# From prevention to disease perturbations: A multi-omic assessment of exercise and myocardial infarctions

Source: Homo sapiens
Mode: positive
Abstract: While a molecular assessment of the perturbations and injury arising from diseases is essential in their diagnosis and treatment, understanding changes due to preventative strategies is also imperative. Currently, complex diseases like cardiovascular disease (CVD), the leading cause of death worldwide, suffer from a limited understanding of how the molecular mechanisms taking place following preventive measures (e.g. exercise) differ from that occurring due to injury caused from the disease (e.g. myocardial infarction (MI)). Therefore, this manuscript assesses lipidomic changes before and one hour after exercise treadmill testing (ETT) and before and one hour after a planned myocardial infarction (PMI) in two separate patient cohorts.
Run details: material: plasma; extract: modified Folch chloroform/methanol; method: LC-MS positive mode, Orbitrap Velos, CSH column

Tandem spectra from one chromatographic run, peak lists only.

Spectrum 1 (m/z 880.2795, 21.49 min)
strong (>30%): 237.079
medium (5-30%): 311.098 239.076 238.080
weak (<5%): 163.060

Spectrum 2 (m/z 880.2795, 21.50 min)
strong (>30%): 831.299
medium (5-30%): 830.597 829.855 237.076
weak (<5%): 238.087

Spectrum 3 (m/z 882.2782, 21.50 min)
strong (>30%): 239.076 238.080 237.079
medium (5-30%): 240.078
weak (<5%): 313.095 311.096 163.060

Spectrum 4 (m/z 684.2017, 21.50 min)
strong (>30%): 359.029 355.070 341.018 221.084
medium (5-30%): 475.003 429.089 400.985 299.062 285.010 281.051 266.999 239.095 225.043 223.064 207.032 149.045 147.066

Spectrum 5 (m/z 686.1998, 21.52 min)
strong (>30%): 431.087 361.026 359.028 357.067 356.070 355.070 343.015 342.018 341.018 221.084 149.045
medium (5-30%): 477.002 430.089 429.088 402.982 401.985 400.984 360.029 299.061 287.006 286.009 285.009 283.048 282.052 281.051 268.996 267.999 266.999 239.095 227.039 226.043 225.043 223.079 222.085 207.032 147.066

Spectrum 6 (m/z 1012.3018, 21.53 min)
strong (>30%): 359.029 355.070 341.018 285.010 281.051 266.999 237.079
medium (5-30%): 429.089 415.035 324.985 311.098 299.062 225.043 223.064 221.085 207.032 149.045 147.066
weak (<5%): 326.964

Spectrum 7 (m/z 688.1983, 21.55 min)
strong (>30%): 361.026 357.067 344.015 343.015 342.018 341.017 221.084 149.045
medium (5-30%): 433.084 432.087 431.086 430.089 403.982 402.982 363.023 362.027 360.029 359.034 358.068 356.070 355.070 345.013 287.006 283.048 281.051 268.996 239.095 227.040 226.043 225.043 223.080 222.085 209.028 207.032 151.042 147.066

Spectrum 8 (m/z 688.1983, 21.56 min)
strong (>30%): 433.058 432.083 431.112 430.127
medium (5-30%): 429.147 359.049 358.069 357.083 356.093 355.058 344.050 343.011 342.023 341.031
weak (<5%): 345.008

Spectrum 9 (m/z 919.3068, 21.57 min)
strong (>30%): 861.582 860.592 859.560 858.468 834.541 492.416
medium (5-30%): 901.627 900.592 833.701 831.033 820.454 818.706 817.652 816.637 778.491 748.395 614.573 600.150 520.540 502.396 493.303
weak (<5%): 868.501 855.553 799.455 616.304 601.345

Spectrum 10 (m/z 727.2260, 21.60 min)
strong (>30%): 710.600 684.573 683.564
medium (5-30%): 711.357 709.362 698.600 692.538 667.451 659.466 641.820 603.805 585.831 563.615 547.492 448.896 430.928 390.385 386.317 364.345 163.901
weak (<5%): 713.752 642.650 637.666 546.529 281.008

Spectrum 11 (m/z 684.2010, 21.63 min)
strong (>30%): 429.088 359.028 355.070 341.017 221.084
medium (5-30%): 475.003 400.984 299.062 285.009 281.051 266.999 239.095 225.043 223.064 207.032 149.045 147.066

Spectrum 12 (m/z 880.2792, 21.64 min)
strong (>30%): 237.079
medium (5-30%): 311.097 239.076 238.080
weak (<5%): 207.068 163.060

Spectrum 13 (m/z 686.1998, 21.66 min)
strong (>30%): 431.087 361.026 359.028 357.067 356.070 355.070 343.015 342.018 341.017 221.084 149.045
medium (5-30%): 476.999 430.089 429.088 402.982 401.985 400.984 360.029 299.061 287.006 285.009 283.048 282.052 281.051 266.999 239.095 227.039 226.042 225.043 223.080 222.085 209.027 207.032 147.065
weak (<5%): 286.010 268.996

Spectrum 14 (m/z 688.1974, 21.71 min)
strong (>30%): 361.026 357.068 345.014 344.015 343.015 342.018 341.017 221.084 149.045
medium (5-30%): 433.086 432.085 431.087 430.090 404.982 403.983 402.982 363.025 362.025 360.029 359.061 358.068 356.070 355.070 287.007 283.049 282.051 281.051 268.996 227.040 225.043 223.080 222.085 209.029 207.032 151.042 147.066

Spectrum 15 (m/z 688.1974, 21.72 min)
strong (>30%): 433.043 432.099 431.079
medium (5-30%): 430.088 429.079 359.017 358.027 357.014 356.122 355.086 345.089 343.983 342.967 342.025 341.001

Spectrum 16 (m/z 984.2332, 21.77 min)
strong (>30%): 357.068 356.070 355.070 341.017 285.010 281.051
medium (5-30%): 796.523 429.089 361.027 360.029 359.028 343.015 342.018 301.062 300.060 299.062 287.007 286.009 283.049 282.052 268.995 267.999 266.999 225.043 223.064 207.033 149.045 147.066
weak (<5%): 431.093 430.096 415.042 347.058

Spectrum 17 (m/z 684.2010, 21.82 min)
strong (>30%): 359.028 355.070 341.018 221.084
medium (5-30%): 475.003 429.088 400.985 299.062 285.010 281.051 266.999 239.095 225.043 223.064 207.032 149.045 147.066

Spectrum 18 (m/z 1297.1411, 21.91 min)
strong (>30%): 1263.053
medium (5-30%): 1265.100 1249.011 1175.198
weak (<5%): 1174.222 1161.061

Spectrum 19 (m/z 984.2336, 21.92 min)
strong (>30%): 356.071 355.069 341.018 299.060 281.052
medium (5-30%): 694.652 656.649 642.650 628.529 357.071 342.016 296.000 266.999 248.943 248.742 223.062 205.042 196.849 150.845 138.088

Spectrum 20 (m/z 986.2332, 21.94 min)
strong (>30%): 879.142 861.034
medium (5-30%): 878.294 877.119 863.170 862.128 847.108 845.932 758.988

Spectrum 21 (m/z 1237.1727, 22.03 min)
strong (>30%): 1203.041 1189.025 1101.026
medium (5-30%): 1220.923 1204.980 1115.079 1100.082 1026.960
weak (<5%): 831.211

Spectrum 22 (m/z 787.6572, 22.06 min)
strong (>30%): 184.079
medium (5-30%): 769.761 186.059 185.025

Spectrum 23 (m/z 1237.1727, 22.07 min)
strong (>30%): 1204.055 1202.100 1188.194 1187.585 1100.045
medium (5-30%): 1220.285 1203.345 1201.405 1114.065 1099.191 1026.061 831.525
weak (<5%): 1219.581 1011.943

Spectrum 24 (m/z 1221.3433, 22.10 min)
strong (>30%): 1187.224 505.186 430.988 429.187 355.199
medium (5-30%): 1213.001 1186.117 1184.886 1177.088 1171.382 1170.752 920.347 908.066 817.741 816.844 814.754 741.966 652.938 578.915 577.149 504.119 503.415 445.113 430.209 371.287 361.065 360.001 357.049 356.135 343.080 341.826 340.970 295.001 283.045 281.097 268.824

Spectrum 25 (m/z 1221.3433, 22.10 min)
strong (>30%): 1186.241 429.030 355.155
medium (5-30%): 1185.486 947.692 504.186 503.067 446.118 430.057 371.182 355.972 341.131 325.987 281.152
weak (<5%): 445.130 325.025 282.076

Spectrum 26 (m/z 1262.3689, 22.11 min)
strong (>30%): 1175.181
medium (5-30%): 1246.524 1174.229 1173.049 1101.106 1087.142 1041.457 807.725
weak (<5%): 1244.063 507.201

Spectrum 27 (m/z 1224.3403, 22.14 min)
strong (>30%): 1189.289
medium (5-30%): 1215.998 1188.166 1173.317 975.297 973.696 922.697 910.287 832.338 831.080 818.974 818.267 817.664 802.671 802.014 788.189 579.027 521.234 506.033 505.264 504.396 503.268 464.176 447.146 432.104 431.072 430.155 357.760 356.047 355.284 342.096 341.116 284.022
weak (<5%): 814.612 368.929 326.089

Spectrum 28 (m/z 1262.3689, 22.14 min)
strong (>30%): 1174.068 1099.884
medium (5-30%): 1211.868 1202.149 1173.397 1086.011 1021.439 997.881 966.126 938.425 927.669 870.145 851.674 834.686 816.982 806.824 775.428 758.274
weak (<5%): 747.561 556.395

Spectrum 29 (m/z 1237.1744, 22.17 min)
strong (>30%): 1204.181 1190.033 1132.172 1116.152
medium (5-30%): 1222.166 1221.518 1205.999 1131.542 1130.229 1115.265 1102.125 1101.109 1028.091

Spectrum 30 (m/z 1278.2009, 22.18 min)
strong (>30%): 1260.945 1190.141 1116.291 833.788
medium (5-30%): 1228.878 1218.132 1209.798 1204.130 1203.388 1202.094 1189.125 1173.885 1172.838 1157.765 1102.213 1060.670 1042.190 1039.976 1027.988 1027.105 1026.052 966.901 858.718 820.412 808.446 749.583
